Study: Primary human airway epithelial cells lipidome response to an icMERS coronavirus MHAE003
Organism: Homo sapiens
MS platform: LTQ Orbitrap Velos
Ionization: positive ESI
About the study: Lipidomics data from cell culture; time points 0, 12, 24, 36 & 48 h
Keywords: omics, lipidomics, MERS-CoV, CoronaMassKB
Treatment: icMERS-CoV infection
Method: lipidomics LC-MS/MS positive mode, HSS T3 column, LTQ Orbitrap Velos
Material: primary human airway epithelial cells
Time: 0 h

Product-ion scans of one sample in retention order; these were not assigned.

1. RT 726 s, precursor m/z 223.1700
111.117 / 0.038
123.111 / 0.075
137.174 / 0.056
139.145 / 0.071
149.172 / 0.103
153.111 / 0.375
153.874 / 0.034
165.177 / 0.228
166.100 / 0.212
167.161 / 0.342
177.114 / 0.243
181.116 / 0.140
187.213 / 0.096
205.256 / 1.000
206.073 / 0.083
207.151 / 0.098

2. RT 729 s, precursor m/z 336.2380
123.112 / 0.032
209.224 / 0.032
235.202 / 0.035
263.263 / 0.032
277.103 / 0.072
279.285 / 0.058
291.354 / 0.178
292.230 / 0.386
301.214 / 0.111
309.339 / 0.087
319.292 / 1.000
320.290 / 0.063

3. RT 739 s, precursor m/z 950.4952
287.188 / 0.126
301.256 / 0.317
315.382 / 0.032
387.405 / 0.037
473.468 / 0.078
487.386 / 0.613
501.393 / 0.390
629.560 / 0.038
673.511 / 0.237
686.195 / 0.032
687.556 / 1.000
801.645 / 0.059
815.632 / 0.153
873.083 / 0.042
873.702 / 0.652
887.698 / 0.037
904.143 / 0.033
906.950 / 0.038
915.736 / 0.037
932.684 / 0.084
933.775 / 0.070

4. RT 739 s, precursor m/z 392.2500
207.112 / 0.058
290.183 / 0.046
306.181 / 0.058
307.185 / 0.179
308.197 / 1.000
374.243 / 0.441
392.252 / 0.250

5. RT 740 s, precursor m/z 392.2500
289.345 / 0.044
290.317 / 0.043
306.345 / 0.036
307.354 / 0.124
308.369 / 0.211
374.427 / 1.000
375.334 / 0.045

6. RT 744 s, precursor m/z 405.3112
155.091 / 0.070
169.159 / 0.355
170.186 / 1.000
171.119 / 0.052
279.345 / 0.033
330.363 / 0.050
331.386 / 0.076
332.324 / 0.093
347.421 / 0.064
349.323 / 0.045
360.372 / 0.043
373.351 / 0.038
387.446 / 0.504
388.426 / 0.123

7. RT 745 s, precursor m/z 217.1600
135.168 / 0.264
147.189 / 0.155
155.147 / 0.074
157.041 / 0.124
158.160 / 0.162
173.216 / 0.062
176.142 / 0.260
185.228 / 0.045
199.229 / 1.000

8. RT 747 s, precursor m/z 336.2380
235.213 / 0.065
291.244 / 1.000
318.363 / 0.283

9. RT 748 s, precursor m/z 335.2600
101.042 / 0.030
106.949 / 0.032
109.101 / 0.040
119.085 / 0.117
144.133 / 0.040
149.059 / 0.159
195.099 / 0.070
219.755 / 0.036
233.150 / 0.641
265.177 / 1.000
271.111 / 0.033
289.218 / 0.061
290.094 / 0.035
301.098 / 0.036
303.228 / 0.628
317.211 / 0.201
335.255 / 0.999

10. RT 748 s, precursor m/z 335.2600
233.238 / 0.117
265.296 / 0.657
293.241 / 0.034
303.367 / 0.898
317.343 / 1.000
318.270 / 0.039
335.255 / 0.188

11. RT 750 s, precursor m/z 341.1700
219.179 / 1.000
219.849 / 0.110
323.378 / 0.064

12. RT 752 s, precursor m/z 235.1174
113.144 / 0.062
147.180 / 0.042
149.171 / 0.191
161.201 / 0.072
163.185 / 0.043
167.146 / 0.147
177.175 / 0.093
179.075 / 0.920
191.243 / 0.043
217.278 / 1.000

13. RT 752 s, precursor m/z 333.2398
123.142 / 0.056
149.074 / 0.089
191.189 / 0.041
195.217 / 0.056
205.242 / 0.073
211.207 / 0.064
219.265 / 0.033
221.168 / 0.040
231.246 / 0.047
233.257 / 0.055
237.186 / 0.036
245.238 / 0.050
255.210 / 0.201
259.247 / 0.058
263.270 / 0.131
273.323 / 0.215
277.290 / 0.076
291.328 / 0.059
297.341 / 0.082
305.327 / 0.039
315.277 / 1.000
316.371 / 0.115

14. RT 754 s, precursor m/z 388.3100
163.081 / 0.233
300.331 / 0.037
325.350 / 0.129
343.199 / 0.555
355.386 / 0.081
370.409 / 0.096
371.427 / 1.000
372.455 / 0.032
373.419 / 0.042

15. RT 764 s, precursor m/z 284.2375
154.122 / 0.123
164.213 / 0.034
166.071 / 0.054
181.129 / 0.035
186.967 / 0.036
200.202 / 0.032
225.287 / 0.041
238.290 / 0.067
240.254 / 0.031
265.215 / 0.146
266.295 / 1.000
267.273 / 0.647
267.992 / 0.040

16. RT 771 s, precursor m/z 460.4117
140.118 / 0.075
321.357 / 0.362
347.388 / 0.099
348.383 / 1.000
349.287 / 0.053
404.409 / 0.065
415.446 / 0.040
442.494 / 0.041
443.372 / 0.067

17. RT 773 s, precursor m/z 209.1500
111.118 / 0.036
125.105 / 0.088
137.176 / 0.031
149.088 / 0.198
151.162 / 0.143
153.188 / 0.163
173.220 / 0.057
191.177 / 1.000
192.198 / 0.034

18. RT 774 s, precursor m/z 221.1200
99.099 / 0.055
138.160 / 0.137
149.140 / 0.294
151.119 / 0.293
152.038 / 0.049
164.185 / 0.082
165.117 / 0.837
177.195 / 0.264
180.182 / 0.033
203.186 / 1.000
203.922 / 0.120

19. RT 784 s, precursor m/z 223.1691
112.993 / 0.041
123.162 / 0.075
151.893 / 0.058
153.179 / 0.234
161.203 / 0.040
177.177 / 0.145
181.180 / 0.172
195.240 / 0.073
196.002 / 0.053
205.233 / 1.000
207.108 / 0.070

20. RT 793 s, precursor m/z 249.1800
127.163 / 0.053
149.144 / 0.122
151.155 / 0.058
175.177 / 0.185
176.077 / 0.080
177.183 / 0.121
178.176 / 0.251
179.185 / 0.311
193.249 / 0.976
194.036 / 0.084
205.220 / 0.080
231.292 / 1.000
232.061 / 0.113

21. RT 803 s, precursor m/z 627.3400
281.285 / 0.082
302.352 / 0.137
328.408 / 0.110
371.013 / 0.145
384.723 / 0.081
426.458 / 0.123
446.496 / 0.079
487.745 / 0.146
489.578 / 0.654
507.534 / 0.089
511.548 / 0.158
515.661 / 0.479
516.839 / 0.105
521.580 / 0.089
525.913 / 0.092
527.012 / 0.133
527.652 / 0.242
540.838 / 0.078
541.776 / 0.165
553.630 / 0.150
554.631 / 0.084
564.597 / 0.074
565.448 / 0.078
567.461 / 0.261
569.605 / 0.266
571.624 / 0.117
573.854 / 0.091
582.691 / 0.132
583.461 / 0.155
591.541 / 0.113
595.567 / 0.369
597.761 / 0.114
609.817 / 1.000
610.643 / 0.203
616.031 / 0.084
618.678 / 0.610

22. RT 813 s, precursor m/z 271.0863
124.097 / 0.126
130.105 / 0.097
137.069 / 0.223
141.126 / 0.105
149.080 / 0.197
154.181 / 0.099
163.063 / 0.215
166.128 / 0.111
177.203 / 0.173
203.235 / 0.095
215.194 / 0.458
216.085 / 0.088
217.250 / 0.090
225.213 / 1.000
226.285 / 0.120
229.180 / 0.844
238.981 / 0.162
244.209 / 0.100
250.054 / 0.089

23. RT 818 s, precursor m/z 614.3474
355.306 / 0.041
356.162 / 0.047
357.183 / 0.155
358.188 / 0.078
359.180 / 0.106
474.486 / 0.165
475.484 / 0.037
476.568 / 0.033
483.479 / 0.035
501.471 / 1.000
502.496 / 0.408
550.911 / 0.037
551.655 / 0.046
554.568 / 0.048
555.802 / 0.034
556.627 / 0.051
557.428 / 0.042
569.599 / 0.052
595.657 / 0.237
596.646 / 0.235
597.576 / 0.120
599.640 / 0.115
605.607 / 0.126

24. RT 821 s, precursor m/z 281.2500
97.133 / 0.038
123.149 / 0.099
137.181 / 0.045
181.222 / 0.067
207.184 / 0.085
223.270 / 0.060
224.226 / 0.085
225.263 / 0.069
238.302 / 0.035
245.268 / 0.268
263.316 / 1.000
264.311 / 0.077

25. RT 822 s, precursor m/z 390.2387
223.199 / 0.041
306.310 / 1.000
307.263 / 0.181
362.405 / 0.047

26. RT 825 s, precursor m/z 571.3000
135.114 / 0.495
136.048 / 0.262
137.125 / 0.046
159.185 / 0.074
160.131 / 0.036
173.098 / 0.092
174.184 / 0.050
175.140 / 0.034
265.269 / 0.286
266.274 / 0.261
267.310 / 0.082
283.250 / 0.130
284.254 / 0.143
285.263 / 0.726
286.264 / 1.000
287.241 / 0.274
325.320 / 0.530
326.307 / 0.954
327.318 / 0.697
328.317 / 0.598
329.389 / 0.198
457.420 / 0.046
458.446 / 0.136
459.452 / 0.124
476.471 / 0.047
477.575 / 0.042
495.495 / 0.035
497.731 / 0.033
508.520 / 0.054
511.459 / 0.116
513.667 / 0.064
535.631 / 0.035
539.558 / 0.093
552.542 / 0.070
553.585 / 0.190
554.581 / 0.108

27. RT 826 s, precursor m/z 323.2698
121.089 / 0.033
163.200 / 0.062
183.018 / 0.067
189.232 / 0.055
197.192 / 0.064
239.261 / 0.149
252.038 / 0.955
258.872 / 0.053
266.198 / 0.595
267.259 / 0.180
277.203 / 0.161
278.249 / 0.064
279.339 / 0.121
287.343 / 0.284
291.362 / 1.000
306.360 / 0.131

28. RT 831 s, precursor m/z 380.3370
344.397 / 0.038
348.387 / 0.162
362.381 / 0.300
363.414 / 1.000
364.239 / 0.033

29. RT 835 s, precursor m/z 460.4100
140.110 / 0.100
227.290 / 0.034
347.340 / 0.112
348.408 / 1.000
397.336 / 0.113
400.439 / 0.032
402.431 / 0.030
403.287 / 0.067
404.341 / 0.225
415.366 / 0.079
425.399 / 0.032
442.487 / 0.127
443.398 / 0.091

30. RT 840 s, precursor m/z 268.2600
96.986 / 0.457
136.007 / 0.161
184.173 / 0.785
194.003 / 0.181
207.146 / 0.329
223.268 / 0.232
227.866 / 0.442
230.755 / 0.123
236.989 / 0.323
241.914 / 0.309
249.099 / 0.296
251.316 / 1.000

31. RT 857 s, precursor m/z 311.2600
121.086 / 0.064
123.165 / 0.096
135.110 / 0.077
137.154 / 0.081
139.143 / 0.043
149.132 / 0.050
151.193 / 0.058
163.211 / 0.054
179.213 / 0.044
181.165 / 0.034
191.241 / 0.036
197.205 / 0.038
223.285 / 0.044
233.280 / 0.031
247.266 / 0.043
251.313 / 0.109
255.224 / 0.046
265.308 / 0.115
266.330 / 0.069
269.261 / 0.186
292.309 / 0.030
293.342 / 1.000
294.348 / 0.038

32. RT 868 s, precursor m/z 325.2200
149.144 / 0.065
151.183 / 0.056
155.125 / 0.037
161.133 / 0.217
169.209 / 0.126
203.183 / 0.252
265.334 / 0.039
269.270 / 0.045
279.316 / 0.121
280.244 / 0.213
283.343 / 0.036
289.330 / 0.135
307.348 / 1.000
308.302 / 0.055

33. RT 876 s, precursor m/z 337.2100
109.129 / 0.785
135.174 / 0.562
137.126 / 0.431
179.225 / 1.000
215.141 / 0.310
217.223 / 0.399
225.188 / 0.521
278.797 / 0.417
280.347 / 0.405
293.682 / 0.385

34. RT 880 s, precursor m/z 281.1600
123.157 / 0.053
149.149 / 0.103
150.170 / 0.109
151.121 / 0.148
165.097 / 0.037
181.191 / 0.047
205.111 / 0.276
206.231 / 0.564
207.204 / 1.000
223.244 / 0.053
263.287 / 0.554
264.293 / 0.080

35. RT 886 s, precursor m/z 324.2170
279.233 / 1.000
279.994 / 0.031

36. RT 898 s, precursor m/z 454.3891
383.466 / 1.000
401.441 / 0.097
436.497 / 0.277

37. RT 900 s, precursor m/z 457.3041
95.086 / 0.863
135.116 / 0.570
149.059 / 0.688
199.074 / 1.000
211.056 / 0.463
221.148 / 0.520
239.120 / 0.577
255.119 / 0.547
397.449 / 0.446
401.221 / 0.574
436.286 / 0.464
453.788 / 0.491

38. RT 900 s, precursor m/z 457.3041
384.869 / 0.044
397.409 / 0.045
399.371 / 1.000
425.408 / 0.052
439.502 / 0.220
448.357 / 0.109

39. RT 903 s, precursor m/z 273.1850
255.313 / 1.000
256.026 / 0.135

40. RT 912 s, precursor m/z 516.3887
359.358 / 0.155
360.371 / 0.170
471.567 / 0.414
472.498 / 1.000
